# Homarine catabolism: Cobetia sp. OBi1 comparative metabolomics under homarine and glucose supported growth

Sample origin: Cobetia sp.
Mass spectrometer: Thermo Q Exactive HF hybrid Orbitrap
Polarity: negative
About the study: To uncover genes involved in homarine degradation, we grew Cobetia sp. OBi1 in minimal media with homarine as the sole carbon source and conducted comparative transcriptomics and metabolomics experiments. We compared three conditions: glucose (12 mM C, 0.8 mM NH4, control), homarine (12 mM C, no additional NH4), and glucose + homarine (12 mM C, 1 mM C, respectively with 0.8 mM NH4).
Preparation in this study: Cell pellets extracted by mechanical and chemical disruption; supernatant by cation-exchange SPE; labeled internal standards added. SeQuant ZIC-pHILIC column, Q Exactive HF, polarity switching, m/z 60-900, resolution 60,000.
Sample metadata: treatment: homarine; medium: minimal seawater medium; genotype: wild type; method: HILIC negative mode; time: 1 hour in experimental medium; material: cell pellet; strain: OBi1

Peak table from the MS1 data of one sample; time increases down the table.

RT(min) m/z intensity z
0.61 212.019 6.0e4 -
0.61 185.010 3.6e4 -
0.61 63.961 3.1e4 -
0.61 269.249 3.1e4 -
0.64 133.051 2.4e5 -
0.64 136.051 2.4e5 -
0.64 121.051 2.3e5 -
0.64 148.051 2.0e5 -
0.64 163.062 1.9e5 -
0.64 134.035 1.8e5 -
0.64 147.067 1.7e5 -
0.64 99.019 1.7e5 -
0.64 122.035 1.6e5 -
0.64 76.987 1.6e5 -
0.64 124.051 1.5e5 -
0.64 96.056 1.5e5 -
0.64 107.024 1.2e5 -
0.64 108.056 1.0e5 -
0.64 146.071 1.0e5 -
0.64 161.046 6.1e4 -
0.64 165.040 3.2e4 -
0.66 105.045 2.9e5 -
0.66 118.040 2.2e5 -
0.66 171.067 2.0e5 -
0.66 159.067 1.9e5 -
0.66 157.051 1.9e5 -
0.66 123.055 1.8e5 -
0.66 150.066 1.6e5 -
0.66 186.078 1.6e5 -
0.66 90.009 1.4e5 -
0.66 93.008 1.2e5 -
0.66 177.077 9.5e4 -
0.66 135.067 8.6e4 -
0.66 149.046 8.4e4 -
0.66 134.071 7.3e4 -
0.66 108.019 6.9e4 -
0.66 216.089 5.9e4 -
0.66 201.078 5.2e4 -
0.66 112.039 2.9e4 -
0.68 313.931 7.9e4 -
0.70 61.017 1.0e5 -
0.70 63.991 3.5e4 -
0.71 227.159 4.1e4 -
0.71 152.034 3.7e4 -
0.73 238.128 6.2e4 -
0.73 212.130 5.7e4 -
0.73 157.011 5.6e4 -
0.73 258.921 5.1e4 -
0.75 336.899 5.4e4 -
0.75 212.016 5.3e4 -
0.76 144.056 7.2e4 -
0.76 125.899 4.9e4 -
0.76 206.046 4.4e4 -
0.76 79.956 3.0e4 -
0.78 93.008 8.3e4 -
0.80 110.035 2.9e5 -
0.80 105.045 2.7e5 -
0.80 68.013 2.7e5 -
0.80 133.051 2.6e5 -
0.80 136.051 2.4e5 -
0.80 130.040 2.4e5 -
0.80 163.062 2.2e5 -
0.80 150.066 2.1e5 -
0.80 81.045 2.0e5 -
0.80 134.035 1.9e5 -
0.80 148.051 1.9e5 -
0.80 147.067 1.9e5 -
0.80 111.055 1.9e5 -
0.80 118.040 1.9e5 -
0.80 122.035 1.9e5 -
0.80 171.067 1.8e5 -
0.80 131.035 1.8e5 -
0.80 159.067 1.6e5 -
0.80 186.078 1.6e5 -
0.80 66.008 1.5e5 -
0.80 138.066 1.4e5 -
0.80 157.051 1.4e5 -
0.80 162.066 1.3e5 -
0.80 107.024 1.3e5 -
0.80 76.987 1.3e5 -
0.80 175.062 1.3e5 -
0.80 177.077 1.3e5 -
0.80 108.056 1.2e5 -
0.80 173.083 1.2e5 -
0.80 134.071 1.1e5 -
0.80 149.046 1.1e5 -
0.80 123.066 1.1e5 -
0.80 172.062 9.5e4 -
0.80 135.067 9.3e4 -
0.80 108.019 9.1e4 -
0.80 121.040 9.0e4 -
0.80 116.024 8.6e4 -
0.80 104.024 8.6e4 -
0.80 189.077 8.5e4 -
0.80 161.082 8.4e4 -
0.80 84.019 7.9e4 -
0.80 198.078 7.7e4 -
0.80 160.062 7.5e4 -
0.80 184.062 5.9e4 -
0.80 98.035 5.9e4 -
0.80 165.077 4.7e4 -
0.83 61.001 2.1e5 -
0.83 234.932 4.0e4 -
0.83 94.037 3.2e4 -
0.85 94.996 3.0e4 -
0.87 227.154 3.3e4 -
0.97 145.051 2.6e5 -
0.97 76.987 2.1e5 -
0.97 163.062 1.8e5 -
0.97 121.051 1.7e5 -
0.97 133.051 1.7e5 -
0.97 66.008 1.7e5 -
0.97 130.040 1.5e5 -
0.97 122.035 1.2e5 -
0.97 118.040 1.2e5 -
0.97 65.997 1.1e5 -
0.97 177.077 1.0e5 -
0.97 93.008 7.6e4 -
0.97 84.019 7.6e4 -
0.97 227.150 4.3e4 -
0.97 265.157 3.6e4 -
0.99 61.002 9.5e4 -
0.99 269.249 2.8e4 -
1.00 310.902 8.3e4 -
1.00 292.892 5.0e4 -
1.00 107.933 3.0e4 -
1.02 116.933 2.5e5 -
1.02 236.953 3.2e4 -
1.04 145.051 2.6e5 -
1.04 130.040 2.2e5 -
1.04 133.051 1.8e5 -
1.04 118.040 1.7e5 -
1.04 157.051 1.6e5 -
1.04 131.035 1.5e5 -
1.04 159.067 1.4e5 -
1.04 147.067 1.3e5 -
1.04 148.051 1.3e5 -
1.04 186.078 1.2e5 -
1.04 173.082 7.3e4 -
1.04 198.078 7.1e4 -
1.04 185.082 6.1e4 -
1.04 133.040 4.1e4 -
1.04 239.106 3.5e4 -
1.04 174.961 3.2e4 -
1.06 80.916 2.9e4 -
1.07 171.067 1.2e5 -
1.07 90.009 9.7e4 -
1.07 61.005 3.4e4 -
1.13 232.924 1.3e5 -
1.13 227.144 3.7e4 -
1.13 145.013 3.0e4 -
1.14 194.939 1.3e5 -
1.14 241.217 3.4e4 -
1.21 155.946 4.6e4 -
1.23 145.051 2.2e5 -
1.23 130.040 2.1e5 -
1.23 105.045 1.9e5 -
1.23 133.051 1.6e5 -
1.23 131.035 1.3e5 -
1.23 159.067 1.1e5 -
1.23 146.071 6.9e4 -
1.28 208.934 3.8e4 -
1.30 174.954 8.7e4 -
1.30 117.055 3.1e4 -
1.33 61.017 1.7e5 -
1.35 93.019 2.9e5 -
1.35 122.035 2.7e5 -
1.35 92.049 2.7e5 -
1.35 61.115 2.6e5 -
1.35 186.078 2.6e5 -
1.35 148.112 2.4e5 -
1.35 211.277 2.1e5 -
1.35 283.639 2.0e5 -
1.35 212.876 2.0e5 -
1.35 96.056 2.0e5 -
1.35 119.060 1.7e5 -
1.35 68.024 1.5e5 -
1.35 283.629 1.4e5 -
1.35 112.984 1.3e5 -
1.35 187.062 1.3e5 -
1.35 227.140 9.6e4 -
1.35 61.036 8.8e4 -
1.35 146.024 8.7e4 -
1.35 91.980 7.8e4 -
1.35 188.093 7.3e4 -
1.35 135.035 6.8e4 -
1.35 122.024 6.4e4 -
1.35 165.018 6.1e4 -
1.35 112.003 5.6e4 -
1.35 123.950 5.2e4 -
1.37 157.007 1.8e5 -
1.37 96.008 1.4e5 -
1.37 659.466 1.0e5 1
1.37 258.081 1.0e5 -
1.37 137.035 8.1e4 -
1.37 98.966 5.4e4 -
1.37 123.008 5.2e4 -
1.37 182.028 4.9e4 -
1.37 139.975 4.3e4 -
1.38 745.503 2.6e5 1
1.38 747.516 1.4e5 -
1.38 112.014 1.4e5 -
1.38 673.481 1.3e5 -
1.38 63.961 9.9e4 -
1.38 146.097 8.2e4 -
1.38 120.030 4.9e4 -
1.40 150.066 2.6e5 -
1.40 144.056 1.7e5 -
1.40 116.024 1.6e5 -
1.40 146.071 1.4e5 -
1.40 189.077 1.2e5 -
1.40 162.078 1.1e5 -
1.40 161.082 1.1e5 -
1.40 135.067 1.1e5 -
1.40 202.073 1.0e5 -
1.40 111.019 9.2e4 -
1.40 135.055 9.0e4 -
1.40 685.482 9.0e4 -
1.40 61.027 7.5e4 -
1.40 173.046 7.4e4 -
1.40 161.046 7.2e4 -
1.40 94.040 6.1e4 -
1.41 265.148 1.4e5 -
1.41 228.070 1.2e5 -
1.41 206.163 9.7e4 -
1.41 227.134 8.2e4 -
1.41 158.016 6.1e4 -
1.43 97.040 2.1e5 -
1.43 69.008 2.1e5 -
1.43 177.077 2.1e5 -
1.43 702.508 1.7e5 -
1.43 67.029 1.7e5 -
1.43 107.037 8.9e4 -
1.43 716.522 8.2e4 -
1.43 74.024 7.8e4 -
1.43 135.030 7.6e4 -
1.43 93.045 6.5e4 -
1.43 123.019 5.4e4 -
1.43 671.466 4.7e4 -
1.45 688.493 2.8e5 1
1.45 714.508 2.5e5 1
1.45 297.153 2.1e5 -
1.45 307.228 1.9e5 -
1.45 212.133 1.5e5 -
1.45 96.019 9.2e4 -
1.45 447.134 4.7e4 -
1.46 99.019 2.8e5 -
1.46 433.752 2.6e5 2
1.46 427.752 1.6e5 2
1.46 140.993 1.6e5 -
1.46 84.019 1.4e5 -
1.46 440.760 1.1e5 -
1.46 868.511 1.1e5 -
1.46 165.040 8.5e4 -
1.46 645.450 8.1e4 -
1.46 842.494 7.4e4 -
1.46 594.451 6.6e4 -
1.46 742.539 5.8e4 -
1.46 112.039 4.6e4 -
1.48 248.080 2.7e5 -
1.48 703.511 8.9e4 -
1.48 239.060 8.1e4 -
1.50 227.201 2.5e5 -
1.50 197.154 1.1e5 -
1.50 241.072 8.8e4 -
1.50 371.077 6.1e4 -
1.50 255.087 5.7e4 -
1.50 271.228 5.6e4 -
1.50 110.024 5.6e4 -
1.50 269.212 5.1e4 -
1.50 185.010 4.9e4 -
1.50 265.157 3.2e4 -
1.51 241.144 1.3e5 -
1.51 93.019 1.2e5 -
1.51 869.514 5.2e4 -
1.51 165.018 5.1e4 -
1.51 277.181 4.5e4 -
1.51 91.039 4.4e4 -
1.53 185.154 1.7e5 -
1.53 157.011 9.2e4 -
1.53 103.014 4.1e4 -
1.55 401.088 1.3e5 -
1.57 128.034 2.2e5 -
1.57 183.138 1.5e5 -
1.57 253.144 8.1e4 -
1.57 227.057 5.0e4 -
1.58 162.982 2.9e5 -
1.58 108.056 1.8e5 -
1.58 121.040 1.8e5 -
1.58 69.008 1.7e5 -
1.58 149.046 1.4e5 -
1.58 134.071 1.4e5 -
1.58 108.019 1.3e5 -
1.58 160.062 1.2e5 -
1.58 119.035 9.0e4 -
1.58 89.013 8.8e4 -
1.58 161.046 8.3e4 -
1.58 110.043 8.0e4 -
1.58 133.059 7.7e4 -
1.58 216.089 7.6e4 -
1.58 118.991 6.5e4 -
1.58 98.035 5.7e4 -
1.58 148.062 5.3e4 -
1.58 210.078 5.2e4 -
1.58 117.045 4.4e4 -
1.58 174.067 4.3e4 -
1.58 188.057 4.2e4 -
1.58 139.050 4.0e4 -
1.60 239.140 9.8e4 -
1.60 272.883 7.4e4 -
1.60 103.998 2.8e4 -
1.62 173.118 2.4e5 -
1.62 159.067 2.1e5 -
1.62 138.066 1.6e5 -
1.62 165.077 7.0e4 -
1.62 170.996 6.6e4 -
1.62 213.149 4.6e4 -
1.62 152.046 4.0e4 -
1.62 191.093 3.8e4 -
1.64 123.055 2.9e5 -
1.64 124.051 2.7e5 -
1.64 81.045 2.7e5 -
1.64 122.035 2.5e5 -
1.64 147.067 2.4e5 -
1.64 134.035 2.3e5 -
1.64 150.066 2.1e5 -
1.64 107.024 1.9e5 -
1.64 162.066 1.3e5 -
1.64 94.029 9.5e4 -
1.64 174.078 8.0e4 -
1.64 119.024 6.4e4 -
1.64 133.040 6.0e4 -
1.64 63.961 4.8e4 -
1.64 127.050 4.4e4 -
1.64 228.088 4.3e4 -
1.64 85.040 3.3e4 -
1.65 211.133 5.4e4 -
1.65 155.107 5.2e4 -
1.65 101.034 2.8e4 -
1.67 183.004 9.3e4 -
1.67 93.019 7.6e4 -
1.67 129.029 4.6e4 -
1.67 107.933 4.5e4 -
1.69 61.002 1.8e5 -
1.69 159.102 1.1e5 -
1.69 185.118 6.6e4 -
1.69 201.113 5.7e4 -
1.69 305.082 3.5e4 -
1.70 61.115 1.6e5 -
1.74 227.129 5.9e4 -
1.74 164.034 4.8e4 -
1.74 215.081 3.6e4 -
1.75 183.067 4.7e4 -
1.75 172.007 3.6e4 -
1.75 95.060 3.0e4 -
1.77 285.271 3.0e4 -
1.79 144.056 1.2e5 -
1.79 227.107 1.1e5 -
1.79 173.082 9.6e4 -
1.79 119.060 8.9e4 -
1.79 216.089 6.1e4 -
1.79 201.078 5.3e4 -
1.79 160.062 5.1e4 -
1.79 155.035 4.6e4 -
1.79 146.035 4.6e4 -
1.79 203.093 4.5e4 -
1.79 196.062 4.0e4 -
1.79 99.925 3.8e4 -
1.79 199.073 3.3e4 -
1.81 242.176 2.7e5 1
1.81 210.078 5.1e4 -
1.81 148.062 4.5e4 -
1.81 197.082 3.7e4 -
1.81 204.088 3.3e4 -
1.81 142.040 3.2e4 -
1.82 269.249 3.5e4 -
1.82 89.042 3.2e4 -
1.82 233.924 2.9e4 -
1.84 171.102 1.9e5 -
1.84 145.086 1.4e5 -
1.84 61.027 5.6e4 -
1.84 160.911 3.8e4 -
1.84 93.000 3.4e4 -
1.84 138.030 3.3e4 -
1.86 93.018 3.1e4 -
1.88 185.027 5.9e4 -
1.88 127.075 4.7e4 -
1.88 159.011 4.1e4 -
1.88 103.014 3.3e4 -
1.89 383.096 9.1e4 -
1.89 213.186 3.2e4 -
1.91 179.034 1.1e5 -
1.91 381.089 8.4e4 -
1.91 155.070 5.0e4 -
1.91 152.034 3.2e4 -
1.91 199.061 2.9e4 -
1.91 85.998 2.8e4 -
1.93 300.170 3.5e4 -
1.94 228.160 3.5e4 -
1.94 659.465 3.3e4 -
